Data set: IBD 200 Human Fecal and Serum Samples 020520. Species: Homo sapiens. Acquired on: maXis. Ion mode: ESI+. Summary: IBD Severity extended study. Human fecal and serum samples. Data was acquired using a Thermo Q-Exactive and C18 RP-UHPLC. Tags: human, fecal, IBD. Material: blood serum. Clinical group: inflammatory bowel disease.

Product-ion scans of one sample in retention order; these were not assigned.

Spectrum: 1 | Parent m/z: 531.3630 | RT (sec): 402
m/z;RelativeIntensity
69.0691;11
95.0863;10
97.1005;11
125.0953;28
171.1010;63
189.1112;18
221.1496;10
239.1616;22
257.1741;100
258.1764;20
343.2474;23
427.2718;27
473.2663;10
513.3435;28

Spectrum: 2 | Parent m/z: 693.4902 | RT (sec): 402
m/z;RelativeIntensity
184.0725;100
271.9183;38
365.1617;52
658.4269;50
691.2980;54

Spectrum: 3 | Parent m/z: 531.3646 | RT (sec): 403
m/z;RelativeIntensity
97.1002;16
125.0956;45
153.0900;13
171.1014;84
172.1035;13
189.1116;40
239.1655;27
257.1744;100
258.1772;17
343.2457;30
427.2647;36
473.2678;11
513.3401;30
514.3452;11

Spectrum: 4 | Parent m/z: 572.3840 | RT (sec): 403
m/z;RelativeIntensity
86.0966;4
104.1069;38
125.0001;10
146.9806;4
183.1053;3
184.0721;100
185.0770;3
313.1341;3
331.1436;5
389.3039;4
483.2272;4
554.3632;4
569.2961;15
570.3005;9

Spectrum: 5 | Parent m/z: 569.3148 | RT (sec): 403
m/z;RelativeIntensity
74.0335;3
86.0969;5
104.1068;34
124.9993;6
146.9818;3
184.0726;100
185.0783;4
258.1107;3
313.1330;4
331.1396;10
483.2271;7

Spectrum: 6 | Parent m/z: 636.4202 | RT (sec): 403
m/z;RelativeIntensity
133.0871;100
277.0801;45
478.3374;57
575.3538;54
633.9103;57
634.2952;46

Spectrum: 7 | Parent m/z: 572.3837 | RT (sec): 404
m/z;RelativeIntensity
86.0962;12
104.1066;32
124.9981;3
166.0624;2
184.0725;100
185.0800;2
248.9185;1
258.1098;7
313.1284;1
366.8824;2
389.3083;2
554.3663;3
555.3806;2
570.2865;2

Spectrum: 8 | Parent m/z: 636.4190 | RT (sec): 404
m/z;RelativeIntensity
430.8560;100
461.2773;78
589.0797;69
633.3947;76

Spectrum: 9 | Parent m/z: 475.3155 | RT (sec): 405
m/z;RelativeIntensity
463.9516;100

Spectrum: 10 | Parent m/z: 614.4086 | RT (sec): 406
m/z;RelativeIntensity
83.0516;56
89.0600;61
101.0944;98
305.2285;55
479.3377;54
611.3865;76
611.8846;100
612.8770;56

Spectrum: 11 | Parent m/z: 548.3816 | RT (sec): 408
m/z;RelativeIntensity
86.0956;6
104.1064;24
124.9996;5
166.0615;2
184.0728;100
185.0773;3
258.1111;3
365.3052;2
424.9311;1
471.2887;1
489.2818;2
530.3564;3

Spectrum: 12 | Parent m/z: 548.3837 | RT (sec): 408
m/z;RelativeIntensity
80.9517;1
86.0968;4
101.0940;1
104.1060;33
105.1096;2
124.9992;9
166.0590;2
184.0729;100
185.0770;7
258.1090;3
319.1886;1
365.2973;2
502.3320;1
530.3597;4

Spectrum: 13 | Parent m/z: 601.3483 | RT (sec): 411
m/z;RelativeIntensity
145.1201;4
155.0095;15
267.2663;5
335.0705;5
341.3038;100
342.3024;25
342.9401;3
343.3071;4
353.4273;3
429.3170;4
570.3835;3
578.0571;3
598.8936;3

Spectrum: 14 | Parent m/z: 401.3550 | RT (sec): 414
m/z;RelativeIntensity
85.0284;58
86.0952;25
124.9991;33
144.1000;9
162.9459;10
163.0152;59
295.1925;10
313.2034;22
319.1931;100
320.1967;20
321.2073;10
331.2149;8
337.2036;95
338.2134;22

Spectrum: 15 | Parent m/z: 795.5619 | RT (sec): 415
m/z;RelativeIntensity
184.0727;100
780.5736;13

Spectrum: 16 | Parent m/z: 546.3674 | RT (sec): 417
m/z;RelativeIntensity
86.0962;8
104.1066;7
146.9813;100
184.0734;5
253.1759;5
257.1748;8
271.1899;6
285.2751;10
341.3026;91
342.3031;5
343.3185;5
487.2781;43
488.2795;18
543.9964;5

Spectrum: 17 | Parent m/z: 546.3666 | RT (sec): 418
m/z;RelativeIntensity
81.0672;3
85.1022;6
86.0954;14
146.9811;90
164.9882;7
271.1890;3
285.2754;5
341.3035;100
342.3093;27
343.3125;4
487.2790;52
488.2788;18
489.2859;4
527.3635;4

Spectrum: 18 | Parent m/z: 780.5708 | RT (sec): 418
m/z;RelativeIntensity
86.0982;9
146.9800;40
184.0729;100
185.0781;12
502.3295;6
546.3561;7
575.5060;11
576.5042;9
597.4872;47
598.4834;17
599.4911;6
721.4771;67
722.4805;34
723.4818;13

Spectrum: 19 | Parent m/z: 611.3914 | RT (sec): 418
m/z;RelativeIntensity
89.0594;46
95.0884;23
104.1067;100
105.1093;28
146.9803;73
162.9505;58
297.1656;78
337.2003;42
341.3006;33
487.2752;52
506.2896;40
562.3209;26
608.3265;26
609.3306;32

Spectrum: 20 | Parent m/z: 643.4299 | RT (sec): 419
m/z;RelativeIntensity
104.1088;65
133.0862;81
472.7427;62
546.3517;100

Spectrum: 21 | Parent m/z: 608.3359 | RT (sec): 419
m/z;RelativeIntensity
104.1068;100
146.9806;22
181.0320;22
184.0742;50
297.1606;40
337.1951;58
343.2497;28
447.2199;43
459.2162;28
487.2812;23
488.2746;22
506.2856;50
507.2996;23
605.4363;27

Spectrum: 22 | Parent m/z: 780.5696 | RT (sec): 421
m/z;RelativeIntensity
86.0963;12
146.9808;54
184.0727;100
502.3449;7
575.5003;25
576.5065;13
577.5109;5
597.4838;42
598.4897;34
599.5010;5
721.4780;60
722.4772;19
723.4977;13
724.4861;4

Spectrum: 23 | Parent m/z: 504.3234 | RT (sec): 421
m/z;RelativeIntensity
120.9663;18
145.9964;5
176.9910;6
195.0015;8
341.3060;27
342.3170;7
347.9955;6
381.3145;6
383.2093;5
443.2426;6
461.2628;100
462.2710;30
504.3244;53

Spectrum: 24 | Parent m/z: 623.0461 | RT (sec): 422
m/z;RelativeIntensity
351.9554;9
371.9693;5
393.9657;9
413.9745;8
415.9693;10
455.9842;21
457.9850;5
475.9964;14
477.9880;33
478.9870;5
540.0060;100
541.0091;16
558.0181;26
621.4003;24

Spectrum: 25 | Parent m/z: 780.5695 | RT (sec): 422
m/z;RelativeIntensity
86.0965;7
146.9808;48
184.0724;100
478.3336;3
502.3239;5
575.5029;29
576.5135;10
577.5074;3
597.4869;41
598.4836;19
641.3414;3
721.4756;54
722.4809;23
723.4895;11

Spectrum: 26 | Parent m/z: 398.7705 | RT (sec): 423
m/z;RelativeIntensity
86.0955;19
95.0839;6
124.9995;9
163.0168;9
181.0240;6
184.0699;5
295.1946;5
313.2075;13
319.1950;91
320.1975;18
321.2135;5
331.2125;8
337.2043;100
338.2084;26

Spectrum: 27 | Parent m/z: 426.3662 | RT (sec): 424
m/z;RelativeIntensity
85.0284;100
86.0322;10
124.9989;7
144.1013;14
162.9443;8
163.0135;9
180.9554;7
222.0238;8
241.1374;5
283.1857;6
343.1942;42
344.1949;9
367.2896;9
368.2827;8

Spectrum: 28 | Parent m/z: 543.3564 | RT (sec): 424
m/z;RelativeIntensity
86.0963;5
104.1066;61
105.1106;4
146.9809;1
184.0718;1
341.3033;4
342.3068;2
487.2800;100
488.2841;17
506.2858;2
506.3591;6
507.3585;2
513.8087;4
514.3117;4

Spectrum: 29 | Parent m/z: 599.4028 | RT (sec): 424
m/z;RelativeIntensity
104.1068;100
147.1036;12
177.1093;12
341.2995;11
406.9719;11
461.2034;11
478.8515;11
510.7689;26
511.2672;14
515.2870;11
546.3527;20
562.3203;12
563.3276;24
563.8241;16

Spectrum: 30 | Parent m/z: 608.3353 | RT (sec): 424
m/z;RelativeIntensity
104.1061;100
447.2283;10
459.2203;10
465.2285;8
477.2309;9
487.2745;19
488.2858;10
503.2465;10
506.2880;20
507.2970;11
510.7644;7
547.3524;8
562.3169;13
563.3193;6
